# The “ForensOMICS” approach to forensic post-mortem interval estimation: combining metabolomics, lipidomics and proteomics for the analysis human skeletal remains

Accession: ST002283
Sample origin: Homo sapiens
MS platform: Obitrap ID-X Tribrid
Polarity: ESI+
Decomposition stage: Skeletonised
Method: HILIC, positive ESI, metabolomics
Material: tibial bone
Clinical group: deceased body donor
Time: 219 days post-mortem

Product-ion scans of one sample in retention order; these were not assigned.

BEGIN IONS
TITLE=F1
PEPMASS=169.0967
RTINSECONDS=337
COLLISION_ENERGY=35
51.060 23
57.033 28
64.954 24
65.930 24
95.059 24
95.950 25
109.075 84
123.091 72
151.086 100
169.096 71
END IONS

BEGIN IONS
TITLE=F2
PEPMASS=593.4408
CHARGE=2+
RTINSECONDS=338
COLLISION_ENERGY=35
121.003 5
123.852 5
133.085 22
140.616 5
152.764 5
153.891 5
173.459 100
178.908 6
195.331 6
215.342 5
273.559 5
284.712 6
313.022 6
313.837 6
381.014 6
488.330 7
582.866 7
904.352 7
END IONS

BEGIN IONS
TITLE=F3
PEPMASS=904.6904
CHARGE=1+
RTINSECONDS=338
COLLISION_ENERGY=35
95.093 26
104.895 36
133.085 100
151.972 44
204.018 45
227.259 51
275.795 46
333.382 53
384.665 54
606.729 58
679.791 53
734.789 59
755.929 56
END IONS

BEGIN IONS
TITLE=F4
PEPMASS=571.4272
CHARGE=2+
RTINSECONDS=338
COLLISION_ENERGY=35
132.438 10
133.085 71
134.088 10
173.461 100
177.111 46
199.125 15
227.200 11
299.646 12
322.537 12
405.160 12
428.761 19
443.308 10
524.477 13
605.696 12
696.445 11
905.693 13
908.958 15
1086.220 12
END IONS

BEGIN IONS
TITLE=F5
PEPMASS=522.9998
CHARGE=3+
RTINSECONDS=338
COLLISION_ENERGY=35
133.085 52
141.320 10
156.934 9
162.962 11
173.459 100
177.111 15
181.533 11
198.868 12
221.137 15
228.937 11
244.308 13
497.164 14
717.711 12
807.970 12
957.068 12
1352.074 13
END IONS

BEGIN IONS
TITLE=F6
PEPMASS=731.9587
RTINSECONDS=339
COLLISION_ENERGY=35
87.044 21
89.060 100
115.883 12
133.086 73
174.852 14
177.112 17
221.139 16
243.939 13
372.001 14
560.777 13
600.559 15
647.398 14
683.361 14
END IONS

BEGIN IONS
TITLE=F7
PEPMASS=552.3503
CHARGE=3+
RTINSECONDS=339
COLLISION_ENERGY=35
136.229 9
146.666 9
168.664 9
173.461 100
177.111 25
179.807 9
197.630 10
221.137 26
223.513 10
245.604 9
273.960 10
292.060 10
442.077 10
535.456 33
612.650 11
727.871 11
832.059 12
1560.110 13
END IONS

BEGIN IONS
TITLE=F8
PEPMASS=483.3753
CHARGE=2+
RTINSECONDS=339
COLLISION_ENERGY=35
133.085 100
173.460 96
174.674 37
177.111 84
194.607 31
199.748 34
203.098 31
218.110 34
241.430 31
246.559 34
340.208 40
466.351 43
470.382 49
592.362 44
596.074 39
632.272 36
737.816 38
953.482 44
END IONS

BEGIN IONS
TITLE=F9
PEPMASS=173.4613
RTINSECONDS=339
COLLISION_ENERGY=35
69.058 89
74.055 93
104.044 100
151.969 85
END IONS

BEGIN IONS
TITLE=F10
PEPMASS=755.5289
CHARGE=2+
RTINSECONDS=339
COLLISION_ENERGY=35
133.085 38
134.061 7
138.068 8
142.434 7
144.498 8
148.743 10
153.266 8
163.638 10
173.460 100
177.111 21
178.173 8
243.569 10
244.021 9
493.577 14
701.362 11
914.957 11
1058.699 12
END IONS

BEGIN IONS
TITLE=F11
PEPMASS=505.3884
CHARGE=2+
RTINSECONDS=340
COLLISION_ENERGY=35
104.546 8
106.002 9
106.584 8
109.126 11
112.195 9
113.017 10
124.837 11
125.108 11
133.085 100
163.030 13
173.458 33
177.111 41
221.138 30
223.554 13
232.755 16
362.222 40
554.303 16
END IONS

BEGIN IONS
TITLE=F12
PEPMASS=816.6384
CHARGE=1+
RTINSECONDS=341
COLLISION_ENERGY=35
89.059 72
91.964 40
116.152 44
125.153 58
133.085 100
142.047 51
143.105 55
170.894 53
193.841 66
268.185 65
351.365 73
427.748 67
680.644 77
778.746 76
END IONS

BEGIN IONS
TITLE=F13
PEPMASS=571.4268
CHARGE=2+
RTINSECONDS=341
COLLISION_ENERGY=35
126.170 6
133.085 34
134.089 10
137.551 5
149.385 5
173.459 100
173.656 5
177.111 25
182.924 6
221.138 12
237.249 6
323.414 6
350.777 6
376.970 6
502.800 7
741.478 7
787.675 6
979.812 7
END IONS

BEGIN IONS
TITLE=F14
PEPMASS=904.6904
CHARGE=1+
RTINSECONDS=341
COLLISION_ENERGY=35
103.897 57
116.056 55
121.050 58
180.913 79
212.088 100
280.810 85
287.199 94
317.038 96
449.153 96
511.141 90
578.555 90
618.011 92
END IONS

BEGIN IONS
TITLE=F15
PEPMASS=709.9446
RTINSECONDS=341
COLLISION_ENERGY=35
87.044 44
89.060 100
133.086 68
141.826 11
177.112 25
347.697 15
414.904 15
439.206 13
496.272 26
513.989 14
608.403 13
664.459 14
END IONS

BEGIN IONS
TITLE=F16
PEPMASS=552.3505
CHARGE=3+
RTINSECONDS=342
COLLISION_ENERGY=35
168.106 16
173.455 59
173.464 100
177.111 40
192.469 15
199.125 20
224.612 17
240.351 17
314.423 18
338.080 22
350.978 17
395.942 16
467.638 16
535.456 40
833.436 18
1154.711 16
1367.425 20
1565.744 15
END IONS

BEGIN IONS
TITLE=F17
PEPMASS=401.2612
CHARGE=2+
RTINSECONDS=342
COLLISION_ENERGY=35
89.059 90
110.313 24
115.350 28
121.410 29
125.411 28
132.823 28
133.086 39
147.343 51
147.354 62
147.363 66
147.374 37
148.287 32
157.190 38
163.425 31
173.460 100
177.111 84
366.577 48
613.817 44
END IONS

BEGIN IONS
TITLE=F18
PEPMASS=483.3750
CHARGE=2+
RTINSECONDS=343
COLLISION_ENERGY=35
133.085 100
134.547 23
171.862 21
173.457 48
173.465 52
182.420 22
191.635 22
229.603 26
239.642 26
244.714 24
269.532 26
283.175 44
284.178 33
308.630 27
412.896 27
477.999 27
521.706 28
591.361 34
END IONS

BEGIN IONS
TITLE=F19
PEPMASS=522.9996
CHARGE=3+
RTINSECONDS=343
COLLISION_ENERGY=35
133.085 59
137.999 14
162.337 14
162.589 14
165.306 13
173.457 100
173.467 37
177.111 27
203.481 16
221.138 36
223.898 14
312.221 15
323.508 15
367.156 19
475.553 19
936.239 21
1027.206 22
1219.021 18
END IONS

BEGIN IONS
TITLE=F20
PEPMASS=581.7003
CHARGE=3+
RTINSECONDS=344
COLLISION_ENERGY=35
147.344 44
147.352 77
147.361 100
147.370 49
147.379 56
173.457 51
177.111 88
199.124 55
214.616 42
259.159 49
282.278 51
329.792 46
420.925 42
488.149 43
537.533 64
556.725 43
564.339 41
753.352 45
END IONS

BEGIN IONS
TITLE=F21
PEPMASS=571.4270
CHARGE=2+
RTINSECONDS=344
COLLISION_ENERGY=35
117.090 11
124.869 13
133.085 100
173.456 84
173.466 71
177.111 40
194.671 11
224.442 13
249.830 12
277.514 14
286.967 14
307.882 13
428.758 16
492.123 16
509.359 14
563.415 17
741.461 23
972.690 15
END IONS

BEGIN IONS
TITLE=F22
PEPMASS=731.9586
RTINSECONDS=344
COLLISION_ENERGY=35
87.044 24
89.060 100
133.086 59
177.113 14
188.119 15
213.837 14
247.808 16
343.831 21
647.349 15
END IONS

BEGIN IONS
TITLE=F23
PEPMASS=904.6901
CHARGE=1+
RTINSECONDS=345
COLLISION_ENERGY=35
133.085 84
183.112 65
269.850 89
294.363 78
448.285 73
528.243 100
639.957 84
END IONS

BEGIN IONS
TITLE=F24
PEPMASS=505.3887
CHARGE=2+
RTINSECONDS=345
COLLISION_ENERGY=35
120.175 8
128.925 7
133.012 8
133.085 52
169.479 7
169.758 9
172.510 7
173.461 100
175.771 8
177.111 25
199.125 9
221.138 19
240.310 9
291.430 10
362.220 20
392.773 10
415.907 9
835.598 12
END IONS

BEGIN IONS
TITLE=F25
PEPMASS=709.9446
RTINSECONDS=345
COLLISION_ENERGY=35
87.044 25
89.060 100
113.060 11
117.144 8
133.086 75
177.113 30
199.126 15
221.139 17
255.785 10
272.783 9
406.317 10
443.215 11
496.270 12
552.333 12
608.394 11
629.561 11
664.461 27
END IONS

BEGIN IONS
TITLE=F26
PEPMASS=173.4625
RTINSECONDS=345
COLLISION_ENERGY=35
53.121 39
60.609 36
63.194 48
69.795 37
86.864 43
87.631 39
109.729 41
133.408 37
147.343 54
147.353 100
147.362 70
147.372 45
147.382 38
154.239 37
END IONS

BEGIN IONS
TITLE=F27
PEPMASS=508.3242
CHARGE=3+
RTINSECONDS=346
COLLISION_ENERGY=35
133.085 66
173.459 100
177.111 18
199.124 19
221.138 21
287.971 12
302.992 12
353.219 11
353.672 12
386.431 12
393.819 12
398.631 13
414.047 13
414.955 13
458.266 13
491.430 45
545.882 12
640.954 14
END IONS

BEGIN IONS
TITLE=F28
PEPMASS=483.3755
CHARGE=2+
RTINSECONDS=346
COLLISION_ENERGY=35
99.670 10
103.266 11
114.928 11
115.335 11
115.493 13
131.810 12
133.085 47
134.437 15
141.583 11
161.632 14
165.148 13
173.454 39
173.464 100
175.171 13
177.112 27
201.512 14
224.834 15
322.760 15
END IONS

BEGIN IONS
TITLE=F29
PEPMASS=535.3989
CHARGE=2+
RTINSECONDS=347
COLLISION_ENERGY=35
133.085 100
141.519 24
142.583 25
144.675 23
147.333 29
147.343 48
147.352 52
147.362 46
147.371 37
147.381 28
151.030 26
173.461 64
177.111 48
184.185 28
229.548 27
237.993 33
277.355 33
571.530 32
END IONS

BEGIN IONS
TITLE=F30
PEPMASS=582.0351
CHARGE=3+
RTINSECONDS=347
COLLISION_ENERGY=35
147.333 49
147.343 47
147.351 90
147.360 100
147.368 71
147.377 52
173.462 79
177.111 68
221.138 47
305.330 41
356.824 42
376.618 42
802.280 49
836.403 48
1027.052 50
1345.052 41
1409.954 49
1435.789 52
END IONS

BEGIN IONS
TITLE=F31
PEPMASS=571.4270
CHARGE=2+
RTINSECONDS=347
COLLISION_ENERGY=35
133.085 88
173.456 100
173.466 54
177.111 47
180.783 14
208.839 15
239.147 15
428.762 19
496.696 16
563.418 24
593.753 15
608.463 19
611.634 15
652.802 19
704.748 18
768.970 17
905.692 21
945.711 19
END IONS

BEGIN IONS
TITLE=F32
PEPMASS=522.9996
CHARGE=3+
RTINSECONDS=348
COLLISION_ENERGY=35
133.085 100
147.347 25
147.356 41
147.365 30
147.374 23
147.383 26
173.461 46
177.104 22
177.111 45
221.137 21
265.164 28
269.064 20
512.653 22
573.074 22
597.832 21
805.945 27
916.642 29
953.960 24
END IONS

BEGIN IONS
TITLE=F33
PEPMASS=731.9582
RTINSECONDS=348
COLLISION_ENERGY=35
87.044 19
89.052 16
89.060 100
133.086 56
203.772 15
235.985 18
337.420 17
392.432 18
457.314 18
570.797 17
END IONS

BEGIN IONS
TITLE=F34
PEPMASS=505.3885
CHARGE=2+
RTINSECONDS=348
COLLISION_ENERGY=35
133.085 56
173.453 17
173.463 100
177.111 25
208.526 8
221.137 11
229.558 7
235.206 8
240.281 8
244.906 8
247.095 8
350.390 9
362.221 18
477.982 9
478.238 10
480.782 9
587.683 10
652.404 11
END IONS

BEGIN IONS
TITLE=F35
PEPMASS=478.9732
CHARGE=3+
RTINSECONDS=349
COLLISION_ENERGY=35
126.629 6
133.085 24
135.667 7
153.759 7
160.076 7
162.775 8
173.454 29
173.464 100
177.112 15
203.507 8
206.501 8
211.002 8
221.138 22
279.826 9
283.450 8
314.471 8
503.936 9
1137.260 10
END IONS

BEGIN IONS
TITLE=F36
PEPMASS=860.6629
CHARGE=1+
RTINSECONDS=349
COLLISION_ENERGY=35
90.006 35
102.961 51
113.838 46
116.087 40
133.085 100
135.891 57
162.921 59
177.112 67
720.135 79
755.470 77
844.640 100
END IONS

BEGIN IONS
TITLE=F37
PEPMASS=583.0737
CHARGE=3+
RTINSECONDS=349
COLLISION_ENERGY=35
147.338 48
147.347 62
147.355 93
147.364 93
147.373 73
147.381 55
170.089 49
173.457 100
173.464 62
177.112 77
185.783 51
210.689 48
219.596 47
688.669 57
718.389 58
1263.397 65
END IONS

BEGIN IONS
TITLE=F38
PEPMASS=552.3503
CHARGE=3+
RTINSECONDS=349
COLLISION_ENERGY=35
142.351 9
164.358 10
173.457 100
173.466 44
174.994 11
177.111 37
194.203 11
221.138 24
283.174 12
312.579 12
386.100 11
415.518 13
434.610 12
439.682 11
535.455 60
708.820 14
1329.563 14
1553.745 15
END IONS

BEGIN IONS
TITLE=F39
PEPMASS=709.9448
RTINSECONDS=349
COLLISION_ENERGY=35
87.044 15
89.060 100
133.086 75
154.928 12
158.854 12
177.112 24
265.164 17
283.175 15
305.026 14
395.110 12
496.268 29
552.334 14
585.640 13
664.458 22
END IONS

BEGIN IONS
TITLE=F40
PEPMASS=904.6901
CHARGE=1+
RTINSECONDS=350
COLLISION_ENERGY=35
100.005 36
104.081 37
109.958 46
111.007 47
133.085 100
133.885 57
189.070 59
196.972 56
263.836 65
315.050 69
330.046 65
454.858 64
726.465 80
730.362 78
888.668 97
END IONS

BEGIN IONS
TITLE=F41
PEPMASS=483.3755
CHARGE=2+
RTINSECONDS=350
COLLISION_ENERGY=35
124.311 23
133.085 93
134.750 26
138.562 24
166.028 22
173.460 100
177.111 31
180.956 23
181.937 23
199.125 34
237.763 28
254.832 29
284.176 38
427.026 28
494.191 25
535.614 27
554.345 30
893.414 34
END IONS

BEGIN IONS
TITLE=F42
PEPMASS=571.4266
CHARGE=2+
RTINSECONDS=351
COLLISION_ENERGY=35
107.609 6
114.181 8
124.080 7
130.289 7
133.085 70
136.597 7
173.461 100
177.111 38
190.376 8
197.671 8
302.254 9
348.293 10
386.371 12
428.259 11
542.199 10
563.418 12
922.131 11
END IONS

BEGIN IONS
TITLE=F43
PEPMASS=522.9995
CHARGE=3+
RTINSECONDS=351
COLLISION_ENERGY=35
133.085 41
168.164 8
173.459 100
177.111 20
185.645 8
221.138 14
223.914 8
236.778 8
242.661 10
243.150 13
271.432 9
274.573 10
277.144 10
370.126 9
447.267 8
485.294 10
564.401 9
782.140 11
END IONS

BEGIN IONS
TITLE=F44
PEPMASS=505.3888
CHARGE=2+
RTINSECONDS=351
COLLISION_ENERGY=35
133.085 52
143.194 9
173.453 16
173.463 100
177.111 27
203.522 10
216.078 9
221.137 14
253.529 9
265.641 10
331.872 8
340.826 9
362.221 21
368.857 10
405.421 11
430.191 10
591.357 10
787.595 10
END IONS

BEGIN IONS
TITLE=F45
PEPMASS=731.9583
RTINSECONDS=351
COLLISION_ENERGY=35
87.044 21
89.060 100
115.076 13
127.068 15
133.086 64
177.112 25
260.323 15
263.035 12
362.104 13
364.442 14
398.395 14
403.019 16
415.788 15
588.472 16
END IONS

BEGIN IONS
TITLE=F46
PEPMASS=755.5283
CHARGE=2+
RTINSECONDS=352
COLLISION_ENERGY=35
133.085 21
143.698 7
144.644 8
148.968 8
162.728 7
169.715 9
173.453 20
173.463 100
177.111 9
189.922 9
198.765 8
216.498 10
236.951 9
284.942 9
406.142 9
720.681 10
827.608 10
1205.287 11
END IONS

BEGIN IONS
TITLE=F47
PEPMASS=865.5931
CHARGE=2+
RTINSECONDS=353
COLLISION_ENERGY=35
173.456 100
173.466 59
190.699 20
196.692 19
205.341 19
210.948 21
221.081 20
230.234 19
233.671 23
269.540 20
310.842 21
320.225 22
334.528 23
897.353 24
1606.320 26
END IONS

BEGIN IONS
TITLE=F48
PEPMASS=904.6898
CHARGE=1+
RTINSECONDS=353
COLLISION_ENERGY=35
106.992 51
122.159 57
133.085 59
138.062 58
161.189 68
177.914 70
472.018 83
572.659 100
662.793 94
END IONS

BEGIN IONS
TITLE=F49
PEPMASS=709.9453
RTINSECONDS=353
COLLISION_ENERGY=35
87.041 10
87.044 29
89.060 100
103.043 11
133.086 73
177.112 25
209.014 11
221.139 21
273.767 12
288.293 12
441.783 11
496.272 13
558.020 12
664.461 15
END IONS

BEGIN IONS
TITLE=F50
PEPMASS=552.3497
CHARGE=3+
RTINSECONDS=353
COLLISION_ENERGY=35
140.335 38
147.337 38
147.345 48
147.354 75
147.362 81
147.372 58
173.459 98
175.246 38
177.111 78
184.824 41
199.124 41
221.138 73
274.606 39
535.455 100
590.276 42
701.594 52
1030.317 45
1039.811 52
END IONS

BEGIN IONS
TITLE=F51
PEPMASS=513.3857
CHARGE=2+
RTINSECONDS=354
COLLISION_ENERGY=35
101.600 17
103.606 19
108.145 18
127.057 23
133.085 65
145.640 24
162.648 26
173.460 100
177.112 29
180.617 24
191.026 24
201.683 34
207.323 27
269.845 32
290.740 33
427.090 33
556.938 33
743.463 27
END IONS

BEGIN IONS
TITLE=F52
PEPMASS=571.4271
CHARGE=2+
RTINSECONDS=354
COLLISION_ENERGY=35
132.140 15
133.085 100
133.223 16
146.927 14
147.670 14
156.583 16
169.855 14
173.101 16
173.456 79
173.465 71
177.111 45
180.393 14
180.624 15
188.096 15
214.866 17
697.722 22
802.965 20
1043.517 21
END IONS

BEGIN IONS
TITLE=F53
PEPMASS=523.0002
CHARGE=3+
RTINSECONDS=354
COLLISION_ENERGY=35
133.085 54
168.244 11
173.458 100
177.111 30
178.664 12
188.638 11
191.434 12
199.124 23
215.332 11
221.137 20
221.638 11
233.298 12
339.409 11
452.182 14
1087.416 13
END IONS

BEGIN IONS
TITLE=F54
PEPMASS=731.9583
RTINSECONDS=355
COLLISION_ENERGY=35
87.044 42
89.060 100
105.070 13
133.086 71
177.112 23
179.072 12
193.162 11
306.073 11
547.899 13
584.527 13
608.458 12
693.649 13
730.280 13
END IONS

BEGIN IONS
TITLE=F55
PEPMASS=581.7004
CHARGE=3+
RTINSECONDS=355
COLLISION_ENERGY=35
147.348 65
147.356 70
147.365 85
147.373 72
173.459 87
177.111 96
221.137 80
229.651 51
282.277 64
305.432 46
452.043 56
537.536 100
977.542 49
1075.972 46
1284.465 49
1432.784 63
1500.095 47
1716.396 49
END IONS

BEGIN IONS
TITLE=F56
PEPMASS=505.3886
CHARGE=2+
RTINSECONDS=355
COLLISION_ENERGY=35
133.085 100
173.455 61
173.466 68
177.111 50
199.124 27
216.293 17
221.137 31
248.483 17
272.450 18
362.221 38
442.482 18
472.681 18
547.333 21
580.721 19
596.737 17
628.593 18
679.808 17
816.649 19
END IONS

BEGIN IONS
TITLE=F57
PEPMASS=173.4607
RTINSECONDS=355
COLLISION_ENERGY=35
59.905 92
60.963 92
86.060 100
124.854 89
158.853 93
END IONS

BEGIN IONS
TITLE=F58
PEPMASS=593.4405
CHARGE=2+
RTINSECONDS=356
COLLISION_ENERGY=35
133.085 84
147.345 54
147.354 73
147.364 64
173.459 100
210.160 37
221.137 40
243.250 45
320.504 52
433.067 38
438.494 45
479.850 38
531.744 39
583.794 47
709.226 44
745.184 54
832.992 47
975.360 48
END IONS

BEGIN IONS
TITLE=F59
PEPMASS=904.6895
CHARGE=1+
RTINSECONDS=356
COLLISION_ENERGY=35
120.061 55
131.932 60
133.085 100
163.137 69
206.046 61
216.980 69
293.178 71
END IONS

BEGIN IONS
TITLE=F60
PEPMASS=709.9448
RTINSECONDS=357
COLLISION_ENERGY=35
83.902 12
83.932 10
87.044 26
89.060 100
117.091 11
133.086 66
177.113 37
199.126 14
221.138 21
246.142 12
330.034 11
439.205 13
495.265 11
496.270 20
607.393 11
608.396 19
616.559 11
664.459 17
END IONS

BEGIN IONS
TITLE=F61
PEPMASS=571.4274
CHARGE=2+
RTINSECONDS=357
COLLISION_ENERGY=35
124.080 10
125.151 11
133.085 100
134.088 14
152.539 13
164.162 12
168.122 12
173.458 38
177.111 49
209.252 14
221.138 30
243.150 18
312.909 13
373.079 13
392.912 14
429.768 16
475.084 13
597.824 18
END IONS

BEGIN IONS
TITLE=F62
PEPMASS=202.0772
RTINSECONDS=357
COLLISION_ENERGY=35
62.060 4
92.940 3
102.091 5
121.999 3
202.077 100
END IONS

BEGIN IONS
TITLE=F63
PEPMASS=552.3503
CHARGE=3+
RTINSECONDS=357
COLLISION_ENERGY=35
143.587 15
153.759 14
172.184 19
173.455 71
173.465 79
175.095 19
177.111 57
180.706 13
181.002 14
215.398 18
221.137 44
283.173 24
453.129 19
535.456 100
581.021 19
630.552 23
1328.454 22
1514.365 19
END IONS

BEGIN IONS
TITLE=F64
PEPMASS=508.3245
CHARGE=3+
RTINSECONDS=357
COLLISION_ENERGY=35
133.085 100
173.455 29
173.463 24
177.111 28
188.335 15
221.137 40
239.148 22
269.398 17
330.076 19
366.113 20
428.264 17
491.430 62
592.874 19
600.781 24
624.663 16
824.352 19
834.822 17
925.034 23
END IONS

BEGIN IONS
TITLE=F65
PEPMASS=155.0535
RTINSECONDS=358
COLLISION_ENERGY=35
58.291 42
61.531 45
66.824 44
69.122 41
72.741 42
74.641 62
75.691 42
75.746 49
76.160 38
78.055 41
111.680 50
147.343 76
147.354 90
147.362 100
147.373 65
147.382 48
END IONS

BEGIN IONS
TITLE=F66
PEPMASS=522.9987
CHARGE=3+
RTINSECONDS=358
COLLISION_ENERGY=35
133.085 61
173.462 100
177.111 20
221.138 26
243.151 13
293.444 12
394.783 12
415.103 13
666.513 13
730.108 14
END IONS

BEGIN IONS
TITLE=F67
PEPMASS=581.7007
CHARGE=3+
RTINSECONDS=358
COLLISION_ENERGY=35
152.742 10
157.512 10
160.239 10
163.395 11
173.454 21
173.463 100
177.111 31
189.925 12
195.664 12
221.137 24
232.361 12
247.063 11
304.091 13
361.151 12
537.533 31
613.549 13
657.727 14
1473.051 14
END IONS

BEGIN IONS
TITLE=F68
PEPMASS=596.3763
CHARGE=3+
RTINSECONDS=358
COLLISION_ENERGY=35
147.349 51
147.358 88
147.368 51
147.376 34
173.462 56
177.111 50
199.834 33
221.137 46
330.216 38
479.972 38
480.786 40
579.480 100
621.736 50
627.201 33
1152.456 45
1220.788 42
1422.808 42
1619.581 36
END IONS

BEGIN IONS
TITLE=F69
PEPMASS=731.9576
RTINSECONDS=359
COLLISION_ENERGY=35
87.044 30
89.060 100
133.086 51
150.949 12
177.113 25
246.062 14
308.005 13
348.846 14
380.655 15
431.147 14
432.525 12
560.064 13
686.877 13
END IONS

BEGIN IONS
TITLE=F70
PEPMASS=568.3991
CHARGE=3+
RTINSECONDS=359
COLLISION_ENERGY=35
147.329 34
147.339 28
147.347 33
147.357 65
147.366 62
147.375 36
173.458 61
173.465 36
177.112 51
181.111 25
185.229 27
233.896 33
283.174 34
293.977 37
364.102 32
375.920 36
404.578 28
551.450 100
END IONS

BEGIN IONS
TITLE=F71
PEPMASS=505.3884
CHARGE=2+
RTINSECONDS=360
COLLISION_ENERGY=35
133.085 79
173.463 100
177.111 47
199.124 25
221.137 20
224.457 13
243.652 17
257.443 14
261.176 13
306.884 13
316.841 13
342.283 16
362.222 31
362.724 16
446.415 14
602.825 13
765.308 15
979.832 16
END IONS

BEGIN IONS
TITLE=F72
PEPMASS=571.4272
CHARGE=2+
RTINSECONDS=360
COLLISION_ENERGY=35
133.085 85
158.753 12
161.125 11
173.457 100
173.466 37
177.111 39
198.098 11
221.137 16
243.652 12
246.189 12
246.718 12
252.183 13
417.139 12
478.802 13
640.042 13
932.951 16
958.919 14
999.073 13
END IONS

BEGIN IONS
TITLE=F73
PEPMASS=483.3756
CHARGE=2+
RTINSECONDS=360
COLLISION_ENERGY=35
133.085 100
147.332 33
147.343 55
147.350 62
147.362 69
147.372 45
173.459 76
177.111 36
183.485 31
206.433 36
221.137 52
284.176 43
306.726 35
364.705 38
466.383 44
487.583 39
507.659 35
834.280 37
END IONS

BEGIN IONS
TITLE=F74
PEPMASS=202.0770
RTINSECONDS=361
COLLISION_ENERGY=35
92.951 3
102.091 4
106.979 3
202.077 100
END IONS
